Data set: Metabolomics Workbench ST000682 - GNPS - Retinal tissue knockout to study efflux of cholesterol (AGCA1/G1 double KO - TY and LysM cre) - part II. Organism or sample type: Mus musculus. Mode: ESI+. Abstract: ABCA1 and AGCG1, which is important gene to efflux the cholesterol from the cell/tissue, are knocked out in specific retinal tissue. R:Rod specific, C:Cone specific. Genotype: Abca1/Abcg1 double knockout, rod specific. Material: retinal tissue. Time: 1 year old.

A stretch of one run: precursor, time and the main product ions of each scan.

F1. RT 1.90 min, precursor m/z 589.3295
59.0626:5 473.2632:15 474.2663:28 532.3396:11 533.3425:64 575.3151:9 575.4139:100 589.3226:23

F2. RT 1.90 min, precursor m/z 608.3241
104.1074:4 463.2105:2 473.2668:9 474.2677:19 492.2758:5 532.3365:9 533.3408:42 548.3034:6 575.3134:5 575.4107:79 589.3245:26 608.3237:100

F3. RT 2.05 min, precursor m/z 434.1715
147.1177:36 215.1421:18 223.0512:42 224.0566:16 244.9971:50 272.2099:19 279.1159:29 280.1194:21 321.0291:64 322.0315:22 335.1778:28 336.1820:40 377.0927:100 378.0952:59

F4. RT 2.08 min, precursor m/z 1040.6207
487.3613:24 510.3566:100 567.2372:20 1040.6287:20

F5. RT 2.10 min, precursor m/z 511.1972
184.0730:27 185.0754:8 191.1794:27 289.2530:14 455.1360:85 473.1490:5 493.3495:11 511.1984:100

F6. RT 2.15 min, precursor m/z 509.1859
147.0205:8 165.0314:5 223.0512:4 241.0610:4 279.1153:4 321.0285:47 335.1777:5 377.0922:100 433.1548:62 453.1254:5 489.2188:72 506.2454:13 509.1868:30

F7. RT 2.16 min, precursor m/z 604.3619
74.0980:4 509.1858:12 553.2583:100 604.3628:21

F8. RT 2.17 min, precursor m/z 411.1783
133.0650:100 133.1001:10 250.0868:27 287.2359:11 328.1830:13 361.2717:10 379.1148:20 379.2282:21 379.2426:10 379.2715:20 379.2937:43 379.3181:12 379.3546:11 411.1814:29

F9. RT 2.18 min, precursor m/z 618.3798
88.1133:36 119.0861:27 133.0654:8 263.1284:26 307.1190:4 397.2031:11 411.1811:7 531.2769:89 548.3016:5 618.3824:100

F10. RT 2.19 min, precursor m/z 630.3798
263.1298:4 397.2011:4 531.2757:42 618.3801:100 630.3822:11

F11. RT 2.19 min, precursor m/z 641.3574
111.0929:4 263.1277:4 397.2027:4 416.2588:3 531.2727:44 618.3773:100 630.3764:18 630.5059:27

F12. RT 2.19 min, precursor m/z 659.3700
129.1022:16 397.2054:4 531.2736:43 618.3749:100 630.3525:4 630.3840:14 630.5040:25 641.3552:7 659.3735:6
